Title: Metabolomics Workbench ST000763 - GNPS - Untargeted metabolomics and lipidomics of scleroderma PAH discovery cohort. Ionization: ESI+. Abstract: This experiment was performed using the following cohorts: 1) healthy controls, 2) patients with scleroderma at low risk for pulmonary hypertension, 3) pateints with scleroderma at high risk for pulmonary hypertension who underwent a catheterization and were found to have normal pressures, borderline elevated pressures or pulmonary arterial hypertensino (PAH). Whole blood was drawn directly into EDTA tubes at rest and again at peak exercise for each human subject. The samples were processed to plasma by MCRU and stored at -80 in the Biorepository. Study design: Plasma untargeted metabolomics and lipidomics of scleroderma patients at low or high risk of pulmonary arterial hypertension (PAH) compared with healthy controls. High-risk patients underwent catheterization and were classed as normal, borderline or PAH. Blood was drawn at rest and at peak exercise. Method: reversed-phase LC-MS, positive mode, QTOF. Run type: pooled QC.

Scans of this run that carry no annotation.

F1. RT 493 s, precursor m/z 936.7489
strong (>30%): 878.692 936.741
medium (5-30%): 184.072 851.675
weak (<5%): 838.689

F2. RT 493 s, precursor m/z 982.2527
strong (>30%): 982.255
medium (5-30%): 355.070 371.101 429.088 445.120
weak (<5%): 223.064 266.999 281.051 297.083 341.017 415.034 503.108 519.138

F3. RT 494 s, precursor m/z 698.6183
strong (>30%): 698.615
medium (5-30%): 88.113 369.352 370.356 638.143 663.567
weak (<5%): 161.132 293.208 295.229 371.355 521.149 591.378 621.437 638.174 639.165 645.554 680.624 680.654

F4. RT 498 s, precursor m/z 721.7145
strong (>30%): 721.716
medium (5-30%): 88.114 616.602 634.606
weak (<5%): 262.252 370.351 580.540 598.598 634.639 686.570 704.699

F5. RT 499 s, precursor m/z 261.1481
strong (>30%): 98.976 99.979 141.002 159.033
medium (5-30%): 140.002 158.993 159.003 160.039 177.005 201.026 201.052 219.125 220.097 244.213 261.148

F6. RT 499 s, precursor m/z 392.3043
strong (>30%): 149.023 150.027
medium (5-30%): 167.033 168.037 280.163
weak (<5%): 71.087 262.153 279.159

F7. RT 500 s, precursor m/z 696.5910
strong (>30%): 581.542 655.316 696.587
medium (5-30%): 100.115 369.353 381.312 661.560
weak (<5%): 275.201 363.297 363.313 367.339 511.253 579.546 632.621 654.318 679.411 679.436 679.538

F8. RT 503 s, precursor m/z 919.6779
strong (>30%): 919.686
medium (5-30%): 832.700 834.674 837.682 863.522 863.561
weak (<5%): 654.609 734.537 824.479 834.530 834.617 834.714 837.629 837.662 857.647 859.595 860.609 884.730

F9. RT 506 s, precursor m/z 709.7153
strong (>30%): 88.114 709.717
medium (5-30%): 604.603 622.612
weak (<5%): 264.269 586.590

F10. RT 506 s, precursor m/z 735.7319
strong (>30%): 88.114 735.732
medium (5-30%): 630.617 648.628
weak (<5%): 264.268 612.606

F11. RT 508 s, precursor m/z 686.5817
strong (>30%): 385.329 686.578
medium (5-30%): 651.590 669.599

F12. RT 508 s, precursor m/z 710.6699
strong (>30%): 88.113 605.604
medium (5-30%): 89.117 236.240 623.611
weak (<5%): 264.272 604.594 622.606

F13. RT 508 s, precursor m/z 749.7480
strong (>30%): 102.129 749.745
medium (5-30%): 630.622 632.631 648.638 662.459 689.591
weak (<5%): 264.267 282.283 294.116 308.294 365.269 369.354 630.586 631.599 649.637 650.649 732.638

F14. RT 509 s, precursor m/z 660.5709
strong (>30%): 660.570
medium (5-30%): 429.369 445.369
weak (<5%): 88.115 165.092 262.259 264.264 292.309 369.338 369.359 430.387 454.287 604.402 604.422 642.608 642.619

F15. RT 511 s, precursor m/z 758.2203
strong (>30%): 758.218
medium (5-30%): 281.050 341.017 355.067 415.036 429.087 503.106
weak (<5%): 147.065 184.074 207.032 221.083 266.998 295.103 326.965 369.123 741.189 755.799

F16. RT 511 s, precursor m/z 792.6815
strong (>30%): 792.670
medium (5-30%): 88.113 493.389 519.404 577.512
weak (<5%): 133.066 184.072 491.363 495.397 603.530 603.559 607.553 628.582 641.555 775.612 775.642 790.141

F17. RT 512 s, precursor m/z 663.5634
strong (>30%): 645.637 663.570
medium (5-30%): 278.285 279.286 369.349 495.262 562.397 576.409 607.387 627.622
weak (<5%): 277.214 295.225 296.292 551.314 551.332 615.635 627.645 645.588

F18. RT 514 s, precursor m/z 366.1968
strong (>30%): 88.114 279.093
medium (5-30%): 201.052 223.111 349.283 366.193
weak (<5%): 201.038 331.259

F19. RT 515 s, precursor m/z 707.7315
strong (>30%): 59.064 340.291 385.348 386.353 606.612 630.615 644.627 672.565 690.583
medium (5-30%): 102.130 262.253 334.283 339.289 407.303 412.352 433.319 631.604 648.628

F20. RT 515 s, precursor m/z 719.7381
strong (>30%): 719.736
medium (5-30%): 88.114 369.356 370.355 632.640 702.551
weak (<5%): 184.071 282.277 283.290 334.207 340.291 618.599 618.621 660.125 701.598 701.655 702.529 717.439

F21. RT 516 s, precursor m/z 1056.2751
strong (>30%): 1056.273
medium (5-30%): 355.070 371.101 429.088 445.120
weak (<5%): 223.063 267.000 281.050 297.082 341.017 415.035 503.107 519.138

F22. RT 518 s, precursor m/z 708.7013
strong (>30%): 59.063 88.115 368.344 386.350 387.352 413.265 575.498 593.571 650.636 667.242 673.576 690.631 691.485 691.588 691.678
medium (5-30%): 593.508 667.322 673.643

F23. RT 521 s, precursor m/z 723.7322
strong (>30%): 88.114 723.731
medium (5-30%): 369.351 370.355 618.616 636.629
weak (<5%): 250.253 264.268 301.216 319.226 600.607 624.631 636.540 688.573 706.578

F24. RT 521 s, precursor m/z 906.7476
strong (>30%): 906.742
medium (5-30%): 577.518 589.479 615.496 747.610 871.735
weak (<5%): 184.073 277.215 491.373 561.491 633.496 853.717 853.749 888.776 889.710

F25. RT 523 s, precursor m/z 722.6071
strong (>30%): 369.352 722.601
medium (5-30%): 687.568 705.498
weak (<5%): 301.218 319.225 337.236 635.539 705.578

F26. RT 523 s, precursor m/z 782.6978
strong (>30%): 782.690
medium (5-30%): 102.129 184.073
weak (<5%): 101.111 103.133 369.364 461.363 485.361 509.415 537.447 565.488 599.497 623.505 722.472 722.599 723.534 747.612 765.595

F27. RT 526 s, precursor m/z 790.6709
strong (>30%): 88.113 605.545
medium (5-30%): 184.073 647.550 697.301 755.719 772.550 772.736
weak (<5%): 111.092 702.542 703.582 730.452 730.562 731.507

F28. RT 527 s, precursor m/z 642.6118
strong (>30%): 341.304 607.563 642.609
weak (<5%): 313.272 355.283 369.338 625.569

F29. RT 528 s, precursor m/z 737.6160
strong (>30%): 88.113 632.632
medium (5-30%): 264.267 579.534 614.619 620.634 638.645 650.641 702.575
weak (<5%): 59.064

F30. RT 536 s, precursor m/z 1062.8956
strong (>30%): 672.628 1045.839 1062.895
medium (5-30%): 184.074 308.294 310.319 413.268 639.551
weak (<5%): 309.302 311.312 638.566 981.586

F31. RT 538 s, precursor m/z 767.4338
strong (>30%): 767.430
medium (5-30%): 88.113 709.380
weak (<5%): 89.116 184.074 310.310 693.343 750.539 750.563

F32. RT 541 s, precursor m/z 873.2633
strong (>30%): 873.265
medium (5-30%): 59.064 786.606
weak (<5%): 184.077 227.013 446.127 784.593 813.616 856.712

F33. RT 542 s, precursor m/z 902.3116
strong (>30%): 575.504 605.476 629.475 867.696 902.321
medium (5-30%): 88.113 275.200 577.514 587.479 603.450 605.507 611.459 631.501 674.637 771.610 867.735 885.689 885.717

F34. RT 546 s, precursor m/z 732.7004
strong (>30%): 732.698
medium (5-30%): 88.114 370.354
weak (<5%): 184.073 223.063 281.052 282.051 337.279 355.070 357.066 369.351 371.099 371.357 646.640 674.639 697.581 697.616 715.406

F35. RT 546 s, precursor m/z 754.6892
strong (>30%): 754.685
medium (5-30%): 88.114 523.473 551.501
weak (<5%): 102.129 455.361 481.390 577.522 649.662 653.656 667.677 672.613 672.644 686.649 695.564 713.385 719.609 737.640

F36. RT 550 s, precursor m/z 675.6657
strong (>30%): 360.351 640.625
medium (5-30%): 675.664
weak (<5%): 658.639

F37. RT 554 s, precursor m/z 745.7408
strong (>30%): 88.114 745.740
weak (<5%): 88.077

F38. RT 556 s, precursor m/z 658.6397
strong (>30%): 640.626 658.643
medium (5-30%): 360.354
weak (<5%): 369.354

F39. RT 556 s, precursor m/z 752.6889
strong (>30%): 752.682
medium (5-30%): 88.114
weak (<5%): 324.296 361.277 369.359 392.288 665.576 692.511 711.364 711.397 717.589 734.734 735.779

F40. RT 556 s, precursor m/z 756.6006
strong (>30%): 756.605
medium (5-30%): 337.245 696.585
weak (<5%): 184.072 264.273 315.269 365.144 660.171 687.558 687.575

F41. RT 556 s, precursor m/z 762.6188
strong (>30%): 463.377 465.393 467.410 489.392 491.409 517.424 545.457 573.488 575.503 601.520
medium (5-30%): 263.237 493.426 519.442 547.470 680.618 727.620 745.633
weak (<5%): 261.222

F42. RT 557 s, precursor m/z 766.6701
strong (>30%): 766.671
medium (5-30%): 88.114 681.626
weak (<5%): 102.130 121.106 184.074 191.109 369.346 466.404 467.387 577.513 661.671 679.668 679.686 680.614 690.609 717.673 749.627

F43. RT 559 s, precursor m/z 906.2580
strong (>30%): 906.257
medium (5-30%): 355.070 429.088
weak (<5%): 147.065 207.031 221.084 266.998 281.051 295.103 341.018 369.124 400.985 415.035 489.057 503.105 577.127 651.146 889.233

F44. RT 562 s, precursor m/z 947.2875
strong (>30%): 947.284
weak (<5%): 59.063 862.605 887.616 944.255

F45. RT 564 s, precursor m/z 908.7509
strong (>30%): 597.486 599.503 891.707
medium (5-30%): 88.113 311.258 339.291 573.479 587.462 595.472 601.514 621.480 623.503 649.507
weak (<5%): 337.274 613.480 621.502 625.519 873.700

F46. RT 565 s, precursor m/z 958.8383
strong (>30%): 958.837
medium (5-30%): 88.113 647.503 649.518 941.722
weak (<5%): 605.548 613.483 623.500 637.487 923.702 923.775

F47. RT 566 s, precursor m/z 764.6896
strong (>30%): 764.682
medium (5-30%): 102.128 579.532 617.177
weak (<5%): 343.253 465.390 467.407 491.388 493.422 496.457 521.462 547.457 551.497 577.496 578.519 729.618 746.734 747.695

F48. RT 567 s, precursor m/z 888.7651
strong (>30%): 871.737 888.757
medium (5-30%): 575.501 577.518 589.483 591.497 615.498 853.725
weak (<5%): 277.217 543.441 567.439 569.450 573.481 597.482 601.519 603.528 621.485

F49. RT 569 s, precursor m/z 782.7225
strong (>30%): 184.072 782.716
medium (5-30%): 88.113 551.502 579.535 599.494 723.488 747.611 747.642
weak (<5%): 465.389 476.326 523.459 577.492 729.633 765.653 780.063

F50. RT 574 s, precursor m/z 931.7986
strong (>30%): 931.795
medium (5-30%): 846.668
weak (<5%): 59.064 88.114 578.524 632.495 795.641 871.637 871.665 873.722 896.644 914.745 914.775 928.777

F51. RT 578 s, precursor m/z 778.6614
strong (>30%): 479.407 481.423 507.437 561.487 743.619
medium (5-30%): 221.048 473.327 493.425 505.425 519.440 521.456 533.456 535.473 547.467 575.503 589.516 725.607 761.631

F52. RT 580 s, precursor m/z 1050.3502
strong (>30%): 184.074 1050.346
medium (5-30%): 88.113 795.662 821.651 822.660
weak (<5%): 767.622 847.703 965.690

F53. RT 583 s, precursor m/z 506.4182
strong (>30%): 116.145 506.421
medium (5-30%): 88.114 102.130
weak (<5%): 252.272 470.447

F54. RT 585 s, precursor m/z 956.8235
strong (>30%): 956.820
medium (5-30%): 88.113 874.698
weak (<5%): 184.072 871.680 873.685 898.689 921.770 939.744

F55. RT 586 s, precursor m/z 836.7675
strong (>30%): 836.759
medium (5-30%): 88.114 549.483 577.517
weak (<5%): 523.469 551.507 563.461 605.550 819.706

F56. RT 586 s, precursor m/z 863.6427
strong (>30%): 863.649
medium (5-30%): 88.114 575.499 576.505 603.534 604.534
weak (<5%): 89.117 550.481 563.457 564.471 577.513 578.521 797.663 846.710 846.737 861.010

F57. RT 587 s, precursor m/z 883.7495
strong (>30%): 883.741
medium (5-30%): 798.663
weak (<5%): 59.064 562.487 564.493 571.470 573.483 573.506 597.484 599.503 603.522 624.513 823.611 851.688 866.694 866.739

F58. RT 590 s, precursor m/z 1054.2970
strong (>30%): 1054.290
medium (5-30%): 221.084 281.051 355.069 429.088 503.106
weak (<5%): 147.066 207.031 266.999 295.103 341.017 369.123 415.037 577.125 799.183 1037.268

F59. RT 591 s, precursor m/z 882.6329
strong (>30%): 573.485 585.484 587.503 597.486 599.502 797.660 824.677 865.725 882.640
medium (5-30%): 275.232 311.261 337.271 536.479 537.479 583.469 864.785
weak (<5%): 197.080 611.506

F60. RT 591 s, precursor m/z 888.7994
strong (>30%): 88.114 888.792
medium (5-30%): 575.503 601.518 603.532
weak (<5%): 573.488 577.517 589.483 871.732 885.961

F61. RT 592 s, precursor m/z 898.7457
strong (>30%): 600.500 601.507 602.515 881.733
medium (5-30%): 575.503 576.491 577.500 598.488 599.494 603.522 604.533 813.638 863.724

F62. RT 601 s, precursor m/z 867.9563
strong (>30%): 88.114 89.117 564.799 579.520 580.529
medium (5-30%): 563.790 565.810 578.519 579.552 593.508 607.551 611.869 612.883 799.674
weak (<5%): 613.889

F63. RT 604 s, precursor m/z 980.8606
strong (>30%): 980.855
medium (5-30%): 102.129 963.726
weak (<5%): 100.113 291.232 655.498 945.802

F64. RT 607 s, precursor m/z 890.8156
strong (>30%): 890.809
medium (5-30%): 88.114 577.519
weak (<5%): 575.501 579.536 603.531 605.547 617.513 873.747

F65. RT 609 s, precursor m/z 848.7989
strong (>30%): 548.475 549.482 550.490 551.493 574.490 575.495 576.506 577.509 602.522 603.525 831.733
medium (5-30%): 547.471 552.507 553.509 573.486 579.523 601.518 813.722

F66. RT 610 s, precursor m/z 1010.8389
strong (>30%): 429.372 1010.835
medium (5-30%): 445.367 928.737
weak (<5%): 88.114 102.130 430.378

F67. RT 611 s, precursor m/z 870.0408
strong (>30%): 88.113 551.516 563.490 587.595 588.609 599.490 852.699

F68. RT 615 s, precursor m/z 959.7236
strong (>30%): 877.716 959.725
medium (5-30%): 102.128 901.715 903.736
weak (<5%): 88.113

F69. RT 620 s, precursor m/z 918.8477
strong (>30%): 88.113 918.841
medium (5-30%): 613.889 614.892
weak (<5%): 612.882

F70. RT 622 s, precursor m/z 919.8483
strong (>30%): 613.891 614.895 919.849
medium (5-30%): 88.113 615.898

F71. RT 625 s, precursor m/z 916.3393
strong (>30%): 611.878 612.885 916.336
medium (5-30%): 610.871 613.890
weak (<5%): 614.893

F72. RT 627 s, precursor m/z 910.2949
strong (>30%): 910.302
medium (5-30%): 577.515 599.502 601.517 603.533 605.547 605.849 606.851 607.852 608.865 609.858 610.881 611.871 627.537
weak (<5%): 589.515 831.544 865.786 900.784

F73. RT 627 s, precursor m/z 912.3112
strong (>30%): 591.533 912.307
medium (5-30%): 607.849 608.854 609.861 610.871 612.891 613.518 625.516 894.848 894.878 895.759 895.783
weak (<5%): 269.227 287.238 589.510 611.878 614.625

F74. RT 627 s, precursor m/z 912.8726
strong (>30%): 591.533 894.860
medium (5-30%): 264.268 269.226 287.236 327.287 565.518 611.498 613.519 614.619 615.530 625.514 627.529 630.616 895.772
weak (<5%): 203.178 339.289 599.499
